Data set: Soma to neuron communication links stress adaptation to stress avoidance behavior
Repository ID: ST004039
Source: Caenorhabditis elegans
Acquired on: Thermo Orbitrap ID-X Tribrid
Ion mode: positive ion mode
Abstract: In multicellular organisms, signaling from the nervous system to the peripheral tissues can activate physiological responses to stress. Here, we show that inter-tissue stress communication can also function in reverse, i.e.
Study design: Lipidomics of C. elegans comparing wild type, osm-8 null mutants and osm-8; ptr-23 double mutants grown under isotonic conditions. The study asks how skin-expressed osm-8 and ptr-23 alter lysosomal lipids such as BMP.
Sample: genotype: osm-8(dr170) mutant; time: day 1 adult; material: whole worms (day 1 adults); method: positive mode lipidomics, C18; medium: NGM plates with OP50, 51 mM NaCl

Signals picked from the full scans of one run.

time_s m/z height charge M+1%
974 731.6059 1.7e6 1 47
974 741.5542 1.0e6 1 37
979 835.6893 3.5e6 1 51
979 772.5845 3.3e6 1 51
981 744.5895 2.0e7 1 46
981 605.5841 6.0e6 1 39
981 679.4304 2.8e6 1 47
981 724.4883 1.7e6 1 52
981 610.5395 1.6e6 1 37
981 633.6155 1.3e6 1 36
982 828.6471 2.0e6 1 55
984 718.5739 1.4e7 1 44
984 802.6314 4.4e6 1 50
984 774.6365 2.8e6 1 49
990 756.5895 1.5e6 1 53
991 700.6082 4.1e6 1 46
991 728.6396 3.9e6 1 46
991 741.6347 1.7e6 1 42
991 760.5845 1.5e6 1 47
993 775.6681 1.2e6 1 45
994 730.5741 6.0e7 1 45
994 817.6788 5.3e6 1 52
994 1460.1412 4.4e6 1 88
994 610.5767 3.9e6 1 38
994 752.5557 1.9e6 1 45
994 592.5661 1.7e6 1 40
997 570.5454 1.6e6 1 36
997 525.4876 1.4e6 1 32
997 758.2212 1.2e6 1 73
997 542.5141 9.5e5 1 31
999 624.5560 8.9e5 1 49
1000 642.6027 4.7e6 1 44
1002 787.6682 2.4e6 1 53
1003 758.6055 1.5e6 1 51
1006 760.5847 4.0e6 1 50
1006 800.6608 2.4e6 1 52
1006 756.5905 1.6e6 1 47
1008 732.5900 5.5e7 1 46
1008 1464.1728 3.4e6 1 92
1008 754.5717 1.4e6 1 60
1009 817.6788 1.3e7 1 51
1009 816.6475 1.1e6 1 40
1014 786.6004 1.4e6 1 44
1017 832.6870 2.5e6 1 55
1020 758.6053 3.2e6 1 48
1020 849.7050 9.8e5 1 49
1022 638.5716 1.5e6 1 44
1025 1059.6467 2.0e6 1 72
1026 801.6840 9.5e5 1 50
1029 774.6002 3.3e6 1 49
1029 814.6763 1.6e6 1 53
1031 744.5898 6.1e6 1 46
1031 594.5818 1.1e6 1 41
1031 720.5898 1.1e6 1 44
1032 624.5922 2.2e7 1 42
1032 606.5816 8.7e6 1 43
1032 646.5741 2.7e6 1 42
1032 831.6945 1.5e6 1 60
1034 742.6552 4.8e6 1 45
1034 770.6863 3.0e6 1 54
1034 669.6503 1.1e6 1 44
1034 686.5926 1.1e6 1 44
1038 656.6186 1.2e6 1 50
1040 801.6840 1.6e6 1 56
1041 742.6918 3.2e6 1 46
1041 697.6338 2.2e6 1 45
1041 794.6078 1.3e6 1 56
1041 755.6869 1.0e6 1 51
1041 714.6607 9.5e5 1 47
1043 814.6762 7.0e6 1 53
1043 774.6003 2.0e6 1 45
1043 836.6579 9.7e5 1 54
1044 746.6058 5.2e6 1 52
1044 744.5898 3.5e6 1 49
1046 831.6944 2.2e6 1 54
1049 800.6161 1.0e6 1 56
1055 746.6054 7.1e6 1 47
1058 800.6607 1.3e6 1 47
1060 828.6920 1.2e6 1 54
1063 788.6161 1.9e6 1 49
1063 758.6054 1.3e6 1 51
1066 608.5973 6.7e6 1 41
1066 590.5868 1.4e6 1 51
1066 630.5793 1.2e6 1 45
1067 638.6079 5.2e6 1 45
1067 620.5973 2.0e6 1 44
1067 660.5899 1.1e6 1 47
1069 652.5873 1.1e6 1 52
1072 670.6342 4.3e6 1 49
1073 788.6159 2.0e6 1 49
1073 828.6919 1.5e6 1 57
1073 598.5768 1.4e6 1 40
1073 570.5454 1.2e6 1 38
1073 553.5189 1.1e6 1 43
1075 760.6211 1.1e6 1 47
1078 845.7099 1.1e6 1 46
1082 808.6234 2.7e6 1 61
1086 652.6236 2.9e6 1 44
1086 634.6130 1.0e6 1 44
1090 744.5923 2.5e6 1 54
1090 772.6233 1.5e6 1 60
1090 610.6130 1.2e6 1 42
1092 802.6317 1.4e6 1 52
1092 770.6864 1.3e6 1 49
1096 647.4584 9.5e7 1 45
1096 739.7284 9.7e5 - -
1098 652.6233 1.3e7 1 46
1098 634.6130 4.1e6 1 47
1098 674.6053 2.2e6 1 49
1098 622.6132 1.4e6 1 42
1098 697.6811 9.0e5 1 43
1101 809.4833 2.0e6 1 62
1101 684.6496 1.1e6 1 47
1115 814.6704 3.2e6 1 59
1115 694.5976 2.4e6 1 45
1115 666.6393 1.5e6 1 52
1115 722.6292 1.2e6 1 46
1124 666.6393 2.8e6 1 45
1125 636.6288 1.4e6 1 49
1128 698.6654 1.1e6 1 50
1130 708.6134 1.1e6 1 52
1139 680.6549 9.7e5 - -
1145 734.6290 1.4e6 1 51
1148 680.6549 1.5e6 1 52
1148 642.6030 9.0e5 1 37
1159 748.6443 4.6e6 1 51
1159 776.6758 2.3e6 1 51
1162 694.6704 1.2e6 1 45
1166 812.6544 1.9e7 1 60
1166 840.6856 9.8e6 1 63
1166 853.6809 2.6e6 1 56
1166 817.6100 2.3e6 1 60
1166 882.7328 1.2e6 1 65
1174 748.6444 1.7e6 1 57
1175 736.6447 1.0e6 1 60
1183 436.3419 1.8e6 - -
1185 762.6598 1.1e7 1 54
1185 790.6916 4.8e6 1 57
1185 767.6154 1.3e6 1 54
1185 803.6866 9.5e5 1 45
1186 902.7226 1.3e6 1 69
1188 1010.8141 9.3e5 1 64
1189 788.6757 1.2e6 - -
1192 750.6600 2.7e6 1 50
1194 781.6311 1.2e6 1 51
1194 817.7026 9.3e5 1 52
1195 804.7073 3.6e6 - -
1197 852.7069 1.1e6 1 62
1198 928.7381 3.8e6 1 72
1198 802.6914 2.3e6 1 62
1198 814.6915 1.2e6 1 55
1198 878.7226 1.2e6 1 60
1198 956.7698 1.1e6 1 72
1201 764.6757 3.6e6 1 48
1201 692.6548 2.4e6 1 45
1201 720.6861 1.3e6 1 50
1204 776.6755 1.3e7 1 54
1204 942.7542 3.6e6 1 73
1204 840.7068 1.7e6 1 58
1204 781.6311 1.3e6 1 45
1204 867.7258 9.3e5 - -
1206 804.7072 3.8e6 1 58
1206 828.7071 1.9e6 1 54
1206 846.7539 1.2e6 1 58
1206 916.7381 1.2e6 1 74
1207 904.7381 2.4e6 1 66
1207 892.7382 1.4e6 1 72
1207 748.7536 1.3e6 1 57
1209 678.6754 1.8e6 1 49
1209 706.7069 1.2e6 1 54
1210 854.7225 2.7e6 1 59
1212 860.7696 2.4e6 1 58
1212 795.6468 1.8e6 1 49
1212 704.6912 9.6e5 1 49
1213 790.6912 2.8e7 1 55
1213 818.7230 7.9e6 1 58
1213 918.7537 2.1e6 1 60
1213 866.7226 1.7e6 - -
1215 816.7070 5.3e6 1 55
1215 930.7537 2.4e6 1 71
1215 996.8345 9.2e5 1 76
1216 944.7698 1.7e6 1 65
1218 680.6547 2.9e6 1 45
1218 750.7329 1.6e6 1 50
1218 663.6283 1.4e6 1 41
1218 708.6865 1.3e6 1 59
1219 778.6913 8.8e6 1 56
1219 880.7382 5.9e6 1 61
1219 807.7269 1.3e6 1 27
1219 848.7697 9.1e5 1 67
1221 956.7698 3.3e6 1 72
1222 906.7537 8.2e6 1 65
1222 830.7227 7.1e6 1 56
1222 842.7224 4.0e6 1 61
1222 934.7826 1.7e6 - -
1222 1010.8499 9.2e5 1 61
1224 694.6703 7.3e6 1 49
1224 722.7019 3.3e6 1 56
1224 764.7485 3.2e6 1 63
1224 677.6437 2.0e6 1 58
